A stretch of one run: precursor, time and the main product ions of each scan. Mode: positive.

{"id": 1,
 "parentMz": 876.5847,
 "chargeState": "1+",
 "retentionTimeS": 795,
 "ions": [[184.0919, 16], [388.3463, 10], [521.3383, 10], [534.8220, 21], [575.6534, 16], [577.6174, 92], [603.5574, 70], [613.2112, 26], [624.2708, 11], [690.4598, 14], [732.6228, 11], [736.4073, 12], [738.6537, 100], [740.6123, 11], [746.5413, 10], [759.6253, 13], [779.9490, 10], [791.4462, 73], [792.2854, 51], [793.8011, 19], [794.6069, 52], [795.3506, 23], [805.5992, 25], [815.2000, 19], [816.4675, 74], [817.5126, 28], [819.0024, 71], [830.8609, 14], [833.0488, 31], [834.0296, 10], [841.6994, 16], [845.4501, 32], [846.4481, 26], [855.4769, 13], [858.5542, 39], [859.7260, 71]]}

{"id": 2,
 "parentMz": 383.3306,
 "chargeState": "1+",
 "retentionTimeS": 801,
 "ions": [[95.1017, 7], [107.1433, 4], [121.1193, 4], [157.1676, 12], [163.1880, 14], [173.1220, 3], [177.1756, 7], [213.2119, 6], [223.1734, 3], [229.0824, 4], [239.1968, 10], [243.2791, 8], [247.3011, 11], [253.2652, 7], [259.2606, 3], [298.0735, 5], [299.0595, 8], [301.2426, 14], [302.2159, 3], [323.1794, 18], [324.2978, 7], [325.3279, 5], [327.3707, 3], [337.3706, 6], [339.0342, 4], [355.4292, 10], [365.3699, 100], [366.3491, 12]]}

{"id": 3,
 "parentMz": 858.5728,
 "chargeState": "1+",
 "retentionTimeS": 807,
 "ions": [[283.0161, 15], [337.2921, 14], [367.2848, 15], [375.3237, 15], [439.4076, 27], [440.3705, 22], [518.5728, 16], [547.4445, 15], [596.6209, 19], [598.6512, 18], [673.5999, 29], [691.5067, 22], [701.8655, 19], [729.3708, 19], [735.7798, 23], [741.7930, 15], [755.4380, 39], [770.4744, 16], [773.2234, 68], [774.2021, 47], [775.9913, 33], [777.1068, 80], [779.2792, 18], [782.4489, 16], [797.2913, 22], [798.6024, 70], [799.5257, 60], [800.4597, 77], [802.2021, 22], [805.4720, 15], [814.5760, 47], [815.6604, 16], [820.5455, 19], [822.5760, 30], [840.5807, 100], [841.4892, 37]]}

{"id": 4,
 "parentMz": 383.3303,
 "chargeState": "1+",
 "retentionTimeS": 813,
 "ions": [[97.1253, 4], [107.0968, 4], [109.0970, 6], [147.1658, 4], [157.1502, 11], [159.1666, 5], [163.1755, 16], [173.1417, 5], [175.1341, 4], [185.0280, 4], [193.0298, 4], [229.1439, 3], [235.1405, 3], [239.2946, 4], [253.2369, 11], [257.1064, 5], [296.2022, 4], [297.9980, 12], [298.9601, 8], [301.1354, 7], [309.3594, 6], [320.9831, 6], [323.2624, 18], [324.0942, 4], [325.2346, 10], [327.3559, 6], [341.3179, 13], [347.3933, 4], [355.3380, 6], [365.3175, 100], [365.9511, 3]]}

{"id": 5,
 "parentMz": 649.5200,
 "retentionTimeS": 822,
 "ions": [[184.0123, 100], [185.0181, 36], [186.0287, 15], [631.4938, 12]]}

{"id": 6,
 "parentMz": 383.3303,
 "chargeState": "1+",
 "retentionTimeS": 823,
 "ions": [[95.1140, 5], [135.1017, 7], [143.0853, 3], [145.1265, 3], [157.1130, 6], [161.0789, 3], [163.1750, 9], [175.2061, 9], [187.1272, 4], [211.2476, 3], [213.1562, 7], [215.0544, 3], [229.1921, 5], [239.2233, 6], [243.1773, 4], [245.2766, 3], [247.2718, 13], [253.2643, 6], [269.1825, 5], [271.2556, 7], [281.2937, 4], [297.3115, 3], [297.9954, 6], [299.0474, 10], [301.3484, 6], [303.2005, 7], [323.1097, 16], [325.0808, 6], [327.2007, 7], [347.2748, 3], [351.2332, 3], [365.3562, 100], [366.2630, 5]]}

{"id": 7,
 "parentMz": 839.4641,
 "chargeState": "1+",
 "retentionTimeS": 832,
 "ions": [[286.9330, 100], [569.1956, 5], [720.6105, 3], [839.4706, 28]]}

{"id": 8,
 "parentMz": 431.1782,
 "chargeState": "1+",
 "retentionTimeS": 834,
 "ions": [[111.0295, 3], [119.0967, 4], [137.0945, 3], [165.0901, 6], [167.1254, 5], [184.0789, 6], [189.2202, 4], [241.1006, 7], [267.2054, 3], [303.2031, 4], [311.2672, 100], [316.2012, 3], [317.2093, 4], [319.1270, 4], [320.2816, 4], [321.0542, 21], [329.1046, 5], [341.0685, 11], [343.1575, 22], [345.8799, 11], [346.6819, 14], [349.0585, 8], [362.9351, 4], [371.1590, 21], [373.1098, 26], [375.1704, 11], [385.1734, 9], [387.3788, 6], [388.3613, 3], [389.1810, 8], [396.2434, 3], [403.4601, 4], [404.4155, 3], [413.2862, 43], [414.0959, 8], [414.7687, 4]]}

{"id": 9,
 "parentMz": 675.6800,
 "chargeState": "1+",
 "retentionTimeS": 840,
 "ions": [[184.0732, 100], [185.0768, 28], [186.0775, 14]]}

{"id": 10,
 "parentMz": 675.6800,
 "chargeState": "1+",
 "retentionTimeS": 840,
 "ions": [[184.0094, 31], [185.0101, 11], [186.0235, 4], [321.2607, 4], [338.2612, 100], [657.5242, 4]]}

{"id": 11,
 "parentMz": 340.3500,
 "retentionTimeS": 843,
 "ions": [[303.2372, 4], [304.3397, 6], [305.2468, 45], [322.2737, 11], [323.2696, 100]]}

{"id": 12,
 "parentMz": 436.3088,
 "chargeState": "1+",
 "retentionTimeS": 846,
 "ions": [[349.3900, 3], [350.9943, 4], [376.2990, 100], [377.3457, 21], [391.3851, 5], [394.2267, 9], [418.5026, 6], [419.3845, 4]]}

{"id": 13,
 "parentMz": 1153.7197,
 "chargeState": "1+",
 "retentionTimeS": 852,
 "ions": [[315.1219, 70], [380.7795, 21], [623.9128, 34], [691.0340, 29], [767.1956, 24], [805.4066, 26], [843.4283, 26], [864.3405, 38], [885.2648, 31], [887.4310, 37], [891.4249, 27], [903.9902, 18], [936.3716, 29], [991.4445, 18], [1001.9178, 55], [1007.4989, 56], [1008.6065, 21], [1033.6055, 34], [1037.7069, 22], [1040.1061, 17], [1057.1863, 41], [1068.6433, 71], [1069.3795, 50], [1071.4264, 42], [1090.4392, 31], [1091.1904, 21], [1091.8843, 17], [1093.4283, 38], [1094.5267, 20], [1103.0226, 53], [1110.2407, 58], [1117.6896, 16], [1123.6957, 30], [1127.9034, 16], [1132.3600, 64], [1135.4678, 100]]}

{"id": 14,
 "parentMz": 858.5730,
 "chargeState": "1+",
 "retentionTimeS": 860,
 "ions": [[271.8435, 13], [505.2933, 9], [520.3814, 9], [599.5280, 24], [617.4750, 11], [667.2189, 10], [673.6336, 13], [695.8287, 9], [696.5379, 12], [704.6376, 18], [712.5646, 32], [713.5422, 100], [718.7195, 11], [723.9649, 15], [750.8023, 14], [757.7886, 16], [760.3391, 10], [762.4966, 12], [773.3460, 73], [774.3732, 60], [776.6210, 31], [777.3845, 19], [785.5914, 11], [786.6260, 13], [795.7464, 9], [798.7302, 89], [799.6733, 21], [800.6099, 86], [808.6522, 12], [814.6227, 17], [823.5177, 9], [825.8970, 12], [827.5455, 12], [835.2637, 22], [840.6445, 35], [841.5872, 45]]}

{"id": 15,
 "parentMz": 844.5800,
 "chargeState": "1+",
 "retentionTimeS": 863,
 "ions": [[184.0950, 29], [222.1525, 81], [264.2998, 22], [269.2057, 10], [283.0565, 25], [502.5133, 24], [518.5159, 13], [520.6574, 18], [556.6199, 15], [558.4731, 11], [584.6412, 28], [585.7166, 12], [618.6499, 11], [623.5751, 26], [626.3979, 15], [644.4177, 24], [645.5013, 62], [650.5978, 11], [707.6044, 11], [727.3690, 12], [743.5168, 33], [757.5118, 10], [758.8573, 24], [759.5430, 100], [762.4681, 26], [763.2046, 15], [768.4472, 13], [770.2367, 10], [784.7146, 13], [785.7197, 66], [786.6061, 36], [788.4969, 29], [800.3379, 14], [806.6973, 17], [808.5639, 18], [826.3929, 45]]}

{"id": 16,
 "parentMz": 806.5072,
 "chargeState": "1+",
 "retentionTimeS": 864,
 "ions": [[241.0974, 8], [370.1301, 48], [588.3304, 87], [806.4995, 100]]}

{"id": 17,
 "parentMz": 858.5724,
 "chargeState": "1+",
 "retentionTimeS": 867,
 "ions": [[422.0493, 26], [465.4695, 6], [521.4357, 7], [595.4985, 7], [599.6033, 8], [604.4755, 7], [615.4425, 6], [619.7127, 6], [622.3127, 6], [637.5894, 8], [638.9147, 8], [640.2701, 100], [645.8675, 6], [655.6320, 5], [673.5952, 24], [700.8907, 5], [719.6904, 6], [752.3762, 7], [755.2525, 8], [760.0084, 6], [762.7292, 7], [772.8324, 37], [773.6219, 62], [774.7396, 7], [776.2509, 20], [792.2543, 11], [794.3928, 6], [796.6659, 16], [798.5721, 25], [799.5492, 35], [800.7308, 31], [814.1367, 10], [815.1985, 7], [822.4668, 22], [840.4396, 49], [841.5432, 21]]}

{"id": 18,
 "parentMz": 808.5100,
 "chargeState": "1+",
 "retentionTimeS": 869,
 "ions": [[152.0068, 21], [153.0108, 2], [219.1746, 12], [220.1780, 6], [241.1566, 12], [242.1601, 6], [370.1742, 47], [371.1773, 34], [372.1789, 4], [588.3414, 16], [589.3446, 38], [590.3469, 8], [808.5148, 100]]}

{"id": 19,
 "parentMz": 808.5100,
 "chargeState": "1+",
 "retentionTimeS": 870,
 "ions": [[241.1822, 9], [242.1562, 5], [370.2120, 48], [371.1937, 38], [372.1943, 6], [588.4194, 41], [589.4111, 100], [590.4077, 28]]}

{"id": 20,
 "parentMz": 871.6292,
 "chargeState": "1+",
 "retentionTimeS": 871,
 "ions": [[203.0786, 7], [219.1524, 44], [284.8725, 14], [335.3282, 7], [523.4590, 8], [524.3329, 27], [529.5796, 7], [531.4781, 9], [573.4964, 11], [591.4919, 11], [609.1274, 7], [712.7051, 9], [717.6378, 7], [731.4476, 7], [769.5350, 7], [770.4757, 10], [783.4825, 8], [786.4340, 100], [787.5939, 25], [789.2624, 39], [790.1259, 15], [797.8283, 15], [808.3563, 12], [811.2857, 20], [812.1904, 12], [813.5134, 36], [814.3651, 10], [817.5992, 7], [819.9401, 8], [826.9421, 10], [827.8017, 17], [828.8727, 10], [846.7614, 11], [853.4882, 44], [854.3486, 12], [871.6346, 86]]}

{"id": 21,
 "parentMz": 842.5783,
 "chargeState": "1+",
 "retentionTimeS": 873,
 "ions": [[206.0841, 35], [219.9515, 13], [286.9803, 12], [309.1889, 8], [430.1962, 45], [519.2189, 40], [522.4269, 28], [576.1221, 13], [725.0427, 7], [745.4059, 12], [757.8459, 66], [760.6522, 11], [761.4512, 14], [779.5077, 7], [782.8302, 18], [783.6639, 100], [797.8340, 11], [824.7141, 25]]}

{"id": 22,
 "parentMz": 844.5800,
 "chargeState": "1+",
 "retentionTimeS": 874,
 "ions": [[184.0487, 12], [222.0204, 23], [264.1401, 28], [369.0477, 11], [467.1964, 16], [485.1978, 10], [493.1813, 13], [502.5773, 57], [520.5623, 56], [564.1889, 10], [623.8209, 13], [645.6625, 22], [665.3251, 10], [673.0109, 20], [696.3190, 12], [703.3719, 15], [724.5925, 91], [728.5107, 10], [743.4888, 28], [744.5468, 14], [759.1855, 48], [759.8516, 17], [762.2291, 28], [763.3857, 25], [772.4589, 14], [773.7907, 12], [781.3513, 32], [784.3988, 30], [785.6245, 77], [786.5240, 100], [787.6443, 28], [800.3128, 12], [802.2267, 10], [819.3367, 12], [826.6699, 51], [827.7726, 10]]}

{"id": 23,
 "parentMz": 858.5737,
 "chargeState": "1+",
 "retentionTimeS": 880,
 "ions": [[387.3328, 8], [439.2707, 9], [498.1837, 10], [547.5598, 13], [640.4786, 8], [659.5111, 8], [671.6940, 6], [673.5857, 48], [694.6436, 13], [704.7108, 7], [713.6169, 7], [715.8946, 17], [722.5256, 10], [727.6836, 7], [757.4200, 12], [760.8623, 20], [761.8184, 15], [771.6644, 17], [773.2859, 58], [773.9598, 7], [775.6010, 14], [776.6640, 29], [777.4479, 6], [785.3937, 7], [790.0669, 7], [797.3657, 15], [798.5491, 28], [799.6790, 35], [800.6392, 100], [808.5385, 21], [814.0417, 8], [815.0482, 19], [822.5970, 16], [827.4077, 8], [840.5121, 49], [841.3467, 20]]}

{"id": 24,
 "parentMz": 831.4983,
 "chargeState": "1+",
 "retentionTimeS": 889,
 "ions": [[264.9794, 3], [282.9416, 100], [549.4627, 33], [571.4241, 32], [575.2531, 3], [589.4725, 5]]}

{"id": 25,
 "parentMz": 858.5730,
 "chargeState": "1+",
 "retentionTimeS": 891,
 "ions": [[283.1367, 21], [321.7837, 11], [474.1299, 31], [514.4944, 11], [516.1843, 13], [546.1370, 70], [598.5273, 12], [640.3495, 11], [658.5493, 15], [684.4894, 14], [685.3958, 19], [713.5493, 20], [715.4019, 13], [742.5106, 17], [743.2568, 14], [755.4632, 35], [771.5397, 20], [773.3510, 38], [774.2657, 20], [776.3655, 34], [777.1609, 44], [782.1442, 13], [798.5294, 78], [799.5273, 39], [800.5689, 100], [801.9120, 18], [808.3818, 11], [813.4203, 11], [814.2532, 16], [815.1815, 27], [818.6217, 16], [822.8549, 32], [823.6257, 25], [839.3840, 11], [840.4948, 39], [849.3035, 12]]}

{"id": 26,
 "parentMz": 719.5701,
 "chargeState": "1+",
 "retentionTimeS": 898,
 "ions": [[183.9797, 100], [463.2866, 6], [520.4703, 14], [701.4888, 96]]}

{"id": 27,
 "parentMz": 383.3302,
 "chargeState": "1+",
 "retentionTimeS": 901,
 "ions": [[81.0969, 3], [95.0877, 4], [107.0954, 4], [109.1385, 4], [131.0367, 5], [146.9867, 3], [157.0692, 8], [159.2020, 4], [161.1880, 6], [163.0994, 8], [175.0528, 6], [197.1555, 4], [199.1535, 3], [201.2183, 5], [213.2198, 3], [219.2205, 4], [239.1084, 11], [245.2213, 6], [247.2003, 14], [253.1574, 8], [257.2016, 11], [267.1892, 3], [271.1366, 9], [285.0995, 7], [299.0982, 6], [301.2014, 6], [303.2957, 7], [309.2009, 3], [323.2747, 8], [324.3522, 8], [325.1675, 3], [327.2178, 10], [341.2605, 4], [347.2590, 5], [365.2917, 100], [366.2925, 8]]}

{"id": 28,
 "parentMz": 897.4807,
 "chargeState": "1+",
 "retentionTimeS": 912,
 "ions": [[262.9633, 3], [280.9733, 22], [298.9836, 23], [313.2737, 50], [343.1942, 100], [361.2739, 8], [399.2202, 18], [431.1866, 8], [449.1979, 13], [467.2094, 3], [479.1869, 14], [519.2038, 6], [567.2027, 7], [585.2148, 4], [593.2391, 6], [611.2505, 9], [641.2390, 4], [659.2507, 7], [753.4376, 11], [897.4797, 48]]}

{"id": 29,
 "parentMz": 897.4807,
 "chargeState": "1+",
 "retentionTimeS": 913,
 "ions": [[299.0054, 7], [313.1898, 19], [343.1175, 100], [344.2062, 5], [399.1600, 17], [431.2173, 7], [479.1485, 44], [480.1852, 3], [505.2062, 7], [519.1463, 6], [567.1885, 33], [568.1552, 3], [585.1829, 40], [586.1921, 3], [593.2629, 23], [611.2787, 9], [637.5208, 14], [641.2425, 13], [655.4430, 25], [656.3939, 5], [659.2743, 7], [673.5786, 3], [735.4714, 9], [753.4490, 16], [812.3716, 4], [815.3538, 4], [837.4263, 7], [879.4296, 22], [880.3019, 3]]}

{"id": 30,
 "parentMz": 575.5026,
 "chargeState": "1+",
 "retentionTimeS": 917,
 "ions": [[121.0473, 6], [123.0621, 8], [131.0000, 4], [132.9888, 7], [135.0811, 8], [137.0889, 11], [145.0386, 5], [147.0573, 8], [149.0956, 12], [151.1638, 6], [159.1426, 3], [161.0719, 14], [163.1589, 16], [165.1111, 6], [171.1400, 3], [175.1116, 17], [177.2180, 8], [185.1420, 5], [189.1248, 8], [191.0780, 4], [221.1582, 10], [235.1885, 4], [237.2836, 3], [239.1565, 49], [245.1949, 21], [249.1060, 4], [263.1822, 93], [283.2687, 4], [301.3031, 8], [313.3120, 9], [319.2286, 100], [335.3316, 5], [483.5232, 4], [501.4371, 21], [519.5508, 9], [557.5930, 5]]}

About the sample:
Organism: Homo sapiens
Mass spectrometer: LTQ Velos ETD
Clinical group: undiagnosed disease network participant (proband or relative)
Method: LC-MS/MS lipidomics, positive mode
Material: blood plasma
Project: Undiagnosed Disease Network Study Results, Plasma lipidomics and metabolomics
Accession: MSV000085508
